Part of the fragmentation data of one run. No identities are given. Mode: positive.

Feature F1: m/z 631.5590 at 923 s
259.1002	999
243.9451	734
565.2236	571
619.8169	551
227.1977	530
550.9323	367

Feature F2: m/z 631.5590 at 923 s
441.0296	999
619.5402	827
455.1626	723
277.1020	654
265.1243	620

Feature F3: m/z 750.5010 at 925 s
750.5048	999
285.0186	64
346.0546	40
207.1553	35
444.8452	35
583.3898	34
730.5469	34
736.9717	34
710.2267	29
602.6077	28
578.9407	25
625.5264	25
627.9474	25
669.4429	25
722.8984	25

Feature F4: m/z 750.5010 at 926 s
750.5002	999
370.2531	120
487.2083	109
283.2773	96
482.3362	84
323.2188	73
739.0466	56
704.3440	53
444.4568	51
104.1080	47
401.0652	47
675.3423	47
346.0172	44
368.1752	42
695.7557	42
710.9653	42
683.4129	40

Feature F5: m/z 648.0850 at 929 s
495.2970	999
495.0903	509
585.3993	411
607.3798	411
399.1621	353
428.1898	353
495.2755	353
569.9995	353

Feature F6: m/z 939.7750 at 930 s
939.7649	999
315.2190	45
657.4996	33
429.4108	31
312.7672	30

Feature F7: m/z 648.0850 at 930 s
551.3264	999
297.1643	706
648.0830	645
504.1796	637
343.1201	448
613.5610	430
464.7452	413
276.1262	379
488.0527	379
203.0329	362
207.0387	362
171.1774	344
239.1538	344
496.2613	327
563.1993	327
579.9158	310

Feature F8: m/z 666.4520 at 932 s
554.3368	999
609.4109	829
610.3990	522
661.6873	375
617.8940	341
355.0848	295
329.0564	272
608.3896	272
611.3962	272
620.3346	272
551.3470	238
654.2401	238
497.2633	227
536.2277	227
263.1413	216
609.4779	216
178.8966	204
287.0264	204
380.2238	204
498.2854	204

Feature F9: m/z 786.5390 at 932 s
124.0877	999
607.3851	180
663.4677	149
305.1653	105
664.4569	84
102.1033	82
643.7149	61
125.0961	56
245.2248	56
317.1761	56
685.4083	56
316.9725	49
608.3905	49
503.9021	44
125.0874	42
663.4287	42
680.3495	42

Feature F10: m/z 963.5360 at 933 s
685.4410	999
301.0764	495
686.4420	295
602.9012	63
686.4655	57
686.4056	56
302.9573	52
585.1780	49
942.2978	47
302.0788	45
685.4946	45
464.2798	40

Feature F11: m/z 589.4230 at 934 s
589.4284	999
89.0612	68
446.9918	68
572.2178	48
309.9930	45
437.2921	45
251.0888	43
404.1908	43
201.0061	41

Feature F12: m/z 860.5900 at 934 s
198.1278	999
91.0512	112
199.1365	62
820.9992	54
623.0438	49
646.4656	49
60.0404	47
107.9676	47
663.4497	47
836.5607	47

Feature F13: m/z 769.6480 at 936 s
685.4379	999
686.4470	303
555.4329	193
369.3646	187
703.4100	161
684.2719	148
587.2606	135
193.1290	129
450.9797	129
575.4869	129
594.5923	129
600.2331	129
728.9727	129
533.2610	122
687.4320	122
769.6393	122
278.9384	116
587.4293	116

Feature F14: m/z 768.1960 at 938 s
208.0492	999
611.3958	886
723.5057	434
641.0978	396
621.4301	377
715.4677	358

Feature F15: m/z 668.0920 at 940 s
311.2903	999
309.0457	685
630.4734	471
430.0672	428
583.4564	428
356.2619	314
650.4811	300
133.0864	286
231.1013	257
310.8499	257
392.0002	257

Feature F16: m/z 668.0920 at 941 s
538.2243	999
399.4761	768
514.1053	717
486.9833	666
414.0831	563
586.9359	563
474.3988	538
645.8155	512
297.2711	486
395.3534	461
626.9907	461

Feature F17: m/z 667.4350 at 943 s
667.4428	999
664.0345	100
311.2977	66
515.9464	50
283.2651	47
422.2635	47
489.7813	47
594.3654	47

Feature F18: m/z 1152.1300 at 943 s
587.5479	999
588.5622	182
588.5375	177
1152.1237	30
534.4012	20
587.4933	20
546.2782	16
589.5436	14

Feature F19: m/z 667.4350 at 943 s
311.3036	999
453.1387	764
599.5466	647
461.3060	588
525.9875	470
500.8019	411
206.1143	353
286.8508	353
640.2951	353

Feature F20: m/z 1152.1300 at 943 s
587.5431	999
587.5652	563
588.5476	472
1152.1188	24
281.7064	23
618.0091	21
827.2465	20
383.7373	19

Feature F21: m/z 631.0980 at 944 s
589.5668	999
532.3401	874
205.0431	833
373.2688	791
590.5408	749

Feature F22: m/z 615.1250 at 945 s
358.0735	999
359.0774	705
327.0164	666
221.0955	586
493.0576	573
532.8423	573
360.0684	560
359.0644	534
268.9976	453
371.1670	426
221.0805	320
361.0775	320
295.0494	293
226.1054	280
223.0852	266
254.2050	266
278.1921	266
283.0453	266
283.0591	266
357.0804	266
492.0686	266
552.5702	266

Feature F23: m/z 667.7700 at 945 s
414.1682	999
301.1389	736
435.2902	736
268.0282	710
371.1130	657
548.3940	631
247.1514	605
311.2878	552
283.2526	500
567.3356	473
601.3860	473

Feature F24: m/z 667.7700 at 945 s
583.3717	999
305.1986	533
576.3617	533
309.0946	511
311.2962	422
415.2828	400
536.0223	400

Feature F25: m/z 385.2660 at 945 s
290.1927	999
257.1093	387
326.9641	387
88.0195	367

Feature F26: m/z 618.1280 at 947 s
360.0707	999
499.2834	957
381.8604	708
240.1530	458
158.9620	437
448.9102	437
391.2242	395

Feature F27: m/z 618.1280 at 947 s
418.8060	999
398.9959	648
283.2568	594
493.3449	594
243.9488	540
255.2394	513
371.2346	486
467.8043	486

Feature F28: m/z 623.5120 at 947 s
623.5126	999
597.2315	131
540.9467	85
149.9821	79
555.9625	76
335.0151	64
259.1275	58

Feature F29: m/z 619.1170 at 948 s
505.0772	999
419.3024	823
284.2715	744
419.8824	705
240.1263	627
192.0505	529
359.0673	490
322.0045	412
203.0607	392
535.1856	392
434.2639	372

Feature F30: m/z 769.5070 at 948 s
686.9420	999
431.3152	942
761.4920	885
464.9097	685
455.1975	600
427.2365	571
761.8909	571
409.1071	514

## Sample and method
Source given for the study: cover crops
Preparation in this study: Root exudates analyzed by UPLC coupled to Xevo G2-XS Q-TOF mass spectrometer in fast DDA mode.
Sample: material: root exudate
Project: CoverCrop RootExudates LCMS/MS DDA
